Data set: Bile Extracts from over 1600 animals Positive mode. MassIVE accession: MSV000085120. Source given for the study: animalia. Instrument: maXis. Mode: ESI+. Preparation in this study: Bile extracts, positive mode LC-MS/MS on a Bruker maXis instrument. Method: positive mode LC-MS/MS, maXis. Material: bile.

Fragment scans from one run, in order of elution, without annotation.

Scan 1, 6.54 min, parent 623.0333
BEGIN PEAKS
125.9787 37
184.0741 88
245.9314 34
269.9332 38
274.9325 46
283.0243 38
287.9453 60
289.9417 102
290.9312 67
291.9278 34
292.9286 69
309.9469 35
329.9541 43
331.9536 132
333.9443 46
349.9593 38
351.9590 100
352.9472 51
353.9567 49
393.9686 238
395.9641 49
411.9809 46
413.9823 155
415.9737 120
455.9847 185
457.9801 45
475.9954 243
477.9917 364
478.9750 59
539.9298 103
540.0073 1000
541.0071 116
542.0002 34
558.0161 335
559.0161 48
623.0321 905
END PEAKS

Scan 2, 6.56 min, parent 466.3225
BEGIN PEAKS
111.1218 45
155.0110 75
158.0841 58
159.1135 65
183.1225 54
184.0696 57
198.0820 63
198.1041 72
199.1438 78
200.1401 44
209.1316 111
211.1473 97
213.1661 77
214.1672 43
215.1684 56
227.1042 44
227.1352 144
227.1736 138
229.1597 59
239.1799 43
255.1667 50
294.3153 1000
295.2957 105
295.3199 129
296.3295 47
312.3218 317
318.2068 66
319.2271 73
337.2458 187
385.2914 51
392.2962 78
412.2860 212
413.2950 77
415.0533 48
448.3171 61
466.3268 58
END PEAKS

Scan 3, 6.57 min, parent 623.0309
BEGIN PEAKS
125.9912 72
269.9337 41
274.9297 42
283.0156 50
287.9440 70
289.9427 72
290.9279 59
291.9439 57
309.9526 41
329.9550 42
331.9499 110
333.9400 39
351.9599 117
353.9471 50
393.9648 180
413.9768 148
415.9698 162
455.9916 152
456.9958 45
457.9851 81
475.9169 36
475.9930 238
477.9877 377
478.9818 65
540.0054 973
541.0118 150
558.0132 333
559.0256 36
623.0311 1000
END PEAKS

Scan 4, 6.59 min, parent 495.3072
BEGIN PEAKS
104.1034 182
111.0777 39
184.0352 88
184.0695 1000
185.0680 63
245.0639 38
258.0991 51
265.2515 67
313.2763 126
355.2998 70
395.1838 93
395.2552 669
396.2408 117
477.2734 89
477.3043 101
478.2650 39
478.2980 48
478.3281 57
495.3015 751
END PEAKS

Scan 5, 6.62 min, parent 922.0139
BEGIN PEAKS
135.0015 70
146.9809 127
158.9568 42
161.1220 42
184.0730 250
301.1141 60
301.1423 227
436.9582 52
472.3043 156
473.2235 47
473.3168 70
478.2779 42
478.3153 45
580.2711 54
677.9553 59
789.9991 52
810.5645 45
922.0186 1000
END PEAKS

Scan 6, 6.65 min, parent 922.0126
BEGIN PEAKS
146.9823 82
169.0878 57
184.0725 265
185.0750 52
214.0765 86
274.0895 60
301.1362 226
472.1882 67
472.2968 124
605.5707 70
677.9525 56
751.5087 63
922.0157 1000
END PEAKS

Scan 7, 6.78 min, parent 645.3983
BEGIN PEAKS
140.0656 34
181.0066 60
184.0679 129
185.0709 42
199.0199 108
286.9774 39
301.1325 42
461.3164 34
465.2190 30
468.3395 30
469.3658 1000
470.3642 325
471.3643 67
627.3899 54
645.3950 92
END PEAKS

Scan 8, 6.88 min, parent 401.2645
BEGIN PEAKS
97.0645 33
120.0505 32
125.0999 34
129.0222 38
133.9728 41
137.0135 38
156.9995 43
162.9389 34
163.0126 43
165.1226 32
175.1166 32
175.1478 40
183.1071 41
184.0759 187
185.0644 33
211.1465 34
221.1784 42
227.1830 45
250.2239 45
250.2475 46
311.2966 118
313.1493 32
331.2231 65
332.2122 38
339.2290 48
345.1928 37
399.3203 65
401.2634 1000
END PEAKS

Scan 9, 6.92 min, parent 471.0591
BEGIN PEAKS
127.0263 333
139.0562 316
140.0693 333
147.0227 346
155.1723 304
184.0742 547
255.9852 312
344.9748 654
397.2705 859
423.1861 295
454.2805 1000
469.2239 325
471.0521 517
END PEAKS

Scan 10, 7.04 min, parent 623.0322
BEGIN PEAKS
125.9905 54
184.0729 53
245.9286 46
266.9247 40
269.9379 70
287.9482 52
288.9310 47
289.9386 65
291.9300 48
292.9212 57
311.9467 53
329.9639 84
331.9538 143
351.9580 98
352.9539 47
353.9598 62
371.9739 45
373.9651 47
393.9681 182
395.9664 49
413.9777 244
414.9789 40
415.9713 202
455.9879 262
457.9885 43
475.9912 238
477.9909 363
478.9798 39
540.0071 1000
540.9536 40
541.0100 95
557.9409 56
558.0161 340
559.0204 43
602.0262 38
623.0337 766
END PEAKS

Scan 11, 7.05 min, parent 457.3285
BEGIN PEAKS
144.1002 35
149.1317 18
184.0746 61
227.2014 27
254.1641 19
315.2023 18
331.2137 20
397.3146 28
455.2236 18
455.3196 48
457.3280 1000
END PEAKS

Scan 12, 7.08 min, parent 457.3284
BEGIN PEAKS
123.1235 46
134.9994 76
181.0081 47
184.0768 59
188.1556 45
201.0240 39
227.2152 49
339.1931 69
341.2358 39
397.3293 52
455.3274 40
457.3268 1000
END PEAKS

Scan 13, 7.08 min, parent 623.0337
BEGIN PEAKS
125.9918 57
184.0737 49
269.9413 65
287.9427 65
288.9248 36
289.9442 68
290.9311 41
291.9397 81
292.9188 38
329.9611 48
331.9503 124
332.9414 45
333.9548 47
349.9628 43
351.9642 100
352.9510 49
353.9497 58
373.9620 55
393.9687 240
395.9549 37
395.9749 49
413.9725 139
414.9644 43
415.9741 146
455.9922 218
456.9925 41
457.9807 68
475.9901 248
477.9908 380
478.9881 51
540.0074 1000
541.0020 85
558.0231 397
558.9676 34
559.0093 53
623.0343 912
END PEAKS

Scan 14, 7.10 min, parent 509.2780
BEGIN PEAKS
135.1171 43
184.0708 132
185.0751 53
242.0672 40
328.1407 37
453.1295 41
453.2057 136
509.2784 1000
END PEAKS

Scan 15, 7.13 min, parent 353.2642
BEGIN PEAKS
150.0193 80
177.1704 53
184.0723 324
189.0577 56
264.2587 89
268.9683 79
269.0977 70
285.0135 212
313.1995 100
331.2131 122
332.2184 73
353.2663 1000
END PEAKS

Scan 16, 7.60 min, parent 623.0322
BEGIN PEAKS
204.9682 42
245.9358 53
269.9379 73
270.9751 39
274.9231 54
287.9493 38
289.9427 83
290.9207 62
311.9445 41
327.9674 39
331.9517 121
333.9492 41
351.9616 89
353.9496 78
354.9381 73
371.9749 51
391.9781 50
393.9745 200
395.9711 74
413.9781 165
415.9682 133
455.9842 212
457.9757 43
475.9895 272
476.9994 44
477.9884 380
478.9895 68
494.0020 39
540.0056 1000
540.9550 42
541.0114 190
557.9321 45
558.0166 279
559.0184 49
602.0162 47
623.0297 810
END PEAKS

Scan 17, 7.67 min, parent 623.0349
BEGIN PEAKS
123.9981 45
125.9890 45
184.0777 56
248.9767 53
269.9392 52
287.9494 60
289.9468 89
290.9251 53
291.9395 79
311.9434 56
329.9356 40
329.9602 40
331.9488 184
333.9402 41
351.9562 102
353.9522 42
354.9378 41
371.9731 44
391.9785 60
393.9726 218
413.9745 135
415.9756 120
416.9614 42
455.9864 255
457.9885 87
475.9937 269
477.9898 334
478.9988 42
519.9928 41
539.8856 77
540.0070 1000
541.0071 92
558.0192 338
558.9910 39
602.0115 36
623.0320 820
END PEAKS

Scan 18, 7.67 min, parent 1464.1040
BEGIN PEAKS
184.0087 33
184.0291 41
184.0725 1000
706.5391 71
707.5526 37
728.5216 36
732.3856 33
732.4282 40
732.5541 727
733.5620 287
734.5588 109
754.5103 70
754.5394 90
755.5295 87
762.5834 31
780.5575 38
781.5698 38
782.5728 58
810.5328 37
810.6072 108
811.6069 48
1464.1044 263
END PEAKS

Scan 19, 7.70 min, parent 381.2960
BEGIN PEAKS
119.0050 42
135.0581 53
341.2396 55
359.2444 46
381.2922 1000
END PEAKS

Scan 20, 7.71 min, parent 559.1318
BEGIN PEAKS
184.0644 59
223.0502 38
224.0668 54
225.0432 57
225.0608 59
227.0452 35
269.2223 31
286.0143 41
288.0092 30
299.0564 53
300.0645 45
301.0561 62
341.2323 39
356.0694 31
357.0726 56
359.2434 89
559.1312 1000
END PEAKS

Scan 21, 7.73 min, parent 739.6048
BEGIN PEAKS
184.0726 419
185.0785 78
186.0797 53
381.2940 1000
382.2993 237
END PEAKS

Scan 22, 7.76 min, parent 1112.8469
BEGIN PEAKS
146.9813 190
184.0727 331
549.4766 32
571.4675 198
572.4698 46
695.4586 220
696.4657 139
697.4643 38
725.5137 40
732.5336 38
754.5361 1000
755.4226 61
755.4737 135
755.5328 365
756.5500 201
757.5425 48
780.5253 40
781.5571 35
782.5281 30
810.5940 72
END PEAKS

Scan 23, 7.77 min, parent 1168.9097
BEGIN PEAKS
146.9816 172
184.0736 604
185.0803 41
536.4891 34
605.5524 43
627.5012 74
627.5322 106
628.5389 75
695.4557 51
732.5700 48
751.4162 44
751.5227 301
752.4087 33
752.5227 152
753.5318 40
754.5305 176
755.5385 75
756.5421 32
780.5516 69
781.5652 55
782.5711 65
784.5801 90
785.5916 40
788.6238 74
804.5467 39
810.5983 1000
811.6064 491
812.6036 198
813.6166 36
END PEAKS

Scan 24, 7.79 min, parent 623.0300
BEGIN PEAKS
125.9912 34
168.0024 57
245.9293 80
247.9299 33
250.9095 36
270.9823 44
274.9211 40
287.9526 37
289.9400 49
290.9339 61
291.9402 40
309.9478 38
329.9558 52
331.9544 123
333.9417 34
351.9613 128
352.9411 47
354.9387 43
391.9702 54
393.9639 181
395.9738 57
413.9639 104
415.9633 161
455.9855 218
457.9716 53
475.9961 154
477.9322 66
477.9869 340
478.9648 45
494.0082 32
495.9964 46
539.8989 64
540.0022 749
541.0084 141
558.0150 337
623.0338 1000
END PEAKS

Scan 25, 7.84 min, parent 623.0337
BEGIN PEAKS
125.9925 53
204.9699 53
206.9765 68
245.9361 43
247.9360 55
267.9411 88
269.9409 82
287.9342 47
289.9441 77
290.9219 71
291.9381 42
292.9129 53
311.9428 48
331.9516 127
332.9325 50
333.9417 49
351.9511 111
352.9405 72
353.9612 66
354.9333 55
373.9569 51
391.9706 50
393.9713 272
394.9790 54
411.9887 43
413.9786 132
415.9682 170
455.9884 271
457.9894 87
475.9906 277
476.9899 49
477.9876 391
540.0078 1000
541.0115 123
558.0164 257
623.0317 856
END PEAKS

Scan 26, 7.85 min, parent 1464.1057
BEGIN PEAKS
104.1078 37
184.0720 1000
185.0749 109
198.0829 33
706.5422 86
729.4672 31
732.4043 63
732.4639 128
732.5547 626
733.3858 43
733.4678 38
733.5582 288
734.5681 114
735.5746 34
746.5714 36
754.5360 127
755.5352 43
758.5703 36
759.5499 33
780.5162 37
780.5587 61
810.5870 149
811.6102 69
812.5729 30
1464.1090 270
END PEAKS

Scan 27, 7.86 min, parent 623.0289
BEGIN PEAKS
125.9923 51
206.9667 45
245.9388 63
247.9332 54
248.0011 49
248.9850 44
269.9211 54
287.9501 80
289.9377 130
290.9295 73
331.9517 153
351.9660 69
352.0104 37
352.9378 46
354.9307 57
373.9655 64
393.9656 160
395.9610 49
413.9718 156
414.9653 42
415.9756 87
455.9869 137
457.9868 99
475.9961 182
476.9632 38
477.9915 422
478.9825 51
496.0024 45
539.8688 53
539.9395 170
540.0054 1000
541.0054 104
543.0158 37
557.9622 48
558.0177 258
623.0342 741
END PEAKS

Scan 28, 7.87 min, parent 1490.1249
BEGIN PEAKS
184.0731 1000
185.0779 37
198.0874 34
706.5601 51
728.5121 54
732.4238 43
732.5557 489
733.4785 69
733.5514 165
734.5649 79
754.5352 177
755.5313 128
756.5106 40
756.5487 50
758.5686 293
759.5638 131
760.5863 109
761.5814 62
762.5864 55
780.5472 125
781.5498 56
782.5812 43
784.5639 32
788.5535 36
788.6202 32
810.5953 75
811.6046 53
1486.0876 30
1487.0891 42
1488.0997 45
1488.1475 52
1490.1289 235
END PEAKS

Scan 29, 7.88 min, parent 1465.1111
BEGIN PEAKS
184.0359 91
184.0727 1000
185.0742 93
695.4418 62
706.5353 57
728.5325 30
731.5428 30
732.4144 65
732.5509 688
733.5573 330
734.5593 161
746.5533 33
754.5348 320
755.4645 39
755.5364 117
756.5515 69
757.5519 43
758.5667 50
780.4767 33
780.5238 55
780.5621 42
781.5290 41
782.5816 36
805.5476 39
810.5839 126
811.5896 41
1462.1079 32
1465.1093 231
END PEAKS

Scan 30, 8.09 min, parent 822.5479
BEGIN PEAKS
146.9817 158
184.0727 1000
185.0780 70
549.4825 34
571.4713 69
637.4836 84
638.4865 40
638.5828 45
639.4958 110
640.5016 47
695.4741 59
754.5383 96
755.5474 45
761.4905 56
763.4327 45
763.4872 55
764.4753 31
822.5364 31
END PEAKS

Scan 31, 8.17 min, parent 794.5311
BEGIN PEAKS
146.9829 158
184.0729 1000
185.0766 196
186.0780 94
611.4673 119
612.4710 49
613.4817 45
735.4659 52
END PEAKS

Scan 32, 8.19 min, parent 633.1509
BEGIN PEAKS
184.0706 12
223.0622 27
224.0643 10
225.0445 21
264.2699 25
286.0023 8
287.0062 18
299.0613 23
300.0373 7
301.0561 13
304.9908 8
339.0405 7
355.0789 9
356.0657 14
357.0771 34
358.0207 11
358.0673 11
359.0488 9
360.0287 21
371.1146 9
372.1053 7
429.8609 7
633.1479 1000
END PEAKS

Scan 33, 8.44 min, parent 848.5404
BEGIN PEAKS
146.9833 1000
184.0725 917
185.0764 73
244.9648 56
368.9022 49
575.5000 73
576.4930 70
577.5016 79
597.4812 372
598.4228 62
598.4838 132
599.4932 123
601.4671 63
602.5288 49
627.5230 72
663.4825 57
663.5223 53
665.5131 74
667.6361 49
721.4075 79
721.4868 256
722.4378 75
722.4928 92
722.5563 57
723.4235 51
723.4993 167
751.5335 76
780.5508 581
781.5609 272
782.4876 52
782.5728 236
783.4977 70
783.5832 123
784.5816 144
789.5382 115
810.6122 70
END PEAKS

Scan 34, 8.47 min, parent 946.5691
BEGIN PEAKS
146.9813 713
184.0730 189
308.0325 60
324.9645 77
326.0654 60
336.9214 68
526.2633 60
597.4924 66
605.5508 167
606.5612 81
624.5252 55
627.3714 68
627.4661 131
627.5200 344
628.5043 65
628.5382 137
629.5377 74
742.5101 56
748.4658 84
751.4624 130
751.5293 559
752.5424 179
755.5483 73
780.5161 117
780.5552 122
782.5350 69
784.5769 96
806.5266 91
806.5703 171
807.5773 139
808.5532 60
809.5841 73
810.5962 1000
811.5993 437
812.6013 195
942.6004 63
END PEAKS

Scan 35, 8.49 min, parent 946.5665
BEGIN PEAKS
127.0396 76
140.0695 82
146.9807 671
147.0113 71
184.0697 203
185.0822 99
201.1312 65
324.9946 65
341.3126 79
441.2398 83
605.5510 182
626.5630 67
627.5364 338
628.5102 179
628.5495 104
683.4534 70
722.4852 78
737.4958 81
742.5207 90
751.5158 455
752.4898 155
752.5293 154
754.5176 82
780.5558 77
806.5599 117
807.5823 158
808.5273 68
808.5898 85
810.4001 113
810.4422 84
810.5959 1000
811.5679 279
811.5995 299
812.5471 67
812.6168 120
878.5853 92
END PEAKS

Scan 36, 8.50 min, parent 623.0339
BEGIN PEAKS
245.9324 50
247.9891 49
269.9386 65
287.9465 80
289.9409 116
290.9263 54
291.9301 88
336.9483 76
351.9069 65
351.9409 73
351.9726 60
353.9552 77
354.9347 75
354.9603 52
371.9559 71
393.9678 252
411.9853 68
413.9734 116
414.9790 61
415.9349 97
415.9720 127
416.9710 68
455.9886 160
457.9821 84
475.9470 58
475.9862 311
476.9861 54
477.9423 183
477.9818 448
494.0081 55
540.0074 1000
540.9540 61
541.0020 150
558.0140 433
558.9855 53
623.0333 837
END PEAKS

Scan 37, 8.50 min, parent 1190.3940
BEGIN PEAKS
146.9799 240
184.0750 1000
627.5065 70
627.5552 75
721.4886 102
726.5101 77
742.5377 63
747.4844 50
751.4581 89
751.5203 243
752.5250 140
753.5605 70
754.5320 53
763.5987 56
768.5483 124
769.5580 62
780.5518 303
781.5247 59
781.5654 111
782.5536 172
783.4865 51
783.5568 90
784.5779 213
785.5992 117
786.6016 65
788.6204 126
789.5913 64
789.6411 61
806.5030 63
806.5718 104
807.5732 83
810.4488 68
810.5978 841
811.5280 122
811.6073 506
812.6100 124
END PEAKS

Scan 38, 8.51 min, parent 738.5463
BEGIN PEAKS
146.9788 131
184.0738 1000
185.0770 235
186.0789 91
537.4868 70
559.4754 89
600.4910 36
681.4950 33
683.4451 37
738.5524 536
END PEAKS

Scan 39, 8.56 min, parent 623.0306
BEGIN PEAKS
206.9814 77
265.9402 52
269.9335 81
269.9943 58
289.9334 125
290.0143 52
290.9278 70
309.9519 64
329.9608 61
331.9570 182
333.9405 53
351.9538 95
353.9585 60
373.9808 49
393.9057 48
393.9768 165
394.9890 70
411.9786 51
413.9805 72
415.9712 226
416.0103 54
416.9622 52
455.9914 193
457.9912 99
475.9966 144
477.8967 60
477.9943 381
495.9670 53
510.2862 57
539.9390 116
540.0047 1000
541.0012 164
558.0229 296
559.0142 103
602.0140 48
623.0255 824
END PEAKS

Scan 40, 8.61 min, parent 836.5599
BEGIN PEAKS
95.0899 47
146.9806 834
184.0723 1000
185.0758 63
563.5042 51
564.5000 39
585.4822 78
630.5467 36
630.5866 44
631.5581 52
649.5176 44
650.5347 37
650.5742 80
651.5230 123
652.4775 33
652.5363 66
653.4798 52
653.5413 79
654.5436 69
654.6115 53
709.4102 35
709.4711 101
710.4844 60
721.4538 46
768.5530 148
769.5158 48
769.5626 65
774.5326 33
775.5239 45
776.5657 56
777.5322 111
778.5381 33
778.5991 49
780.5588 60
833.5510 33
834.6099 45
END PEAKS
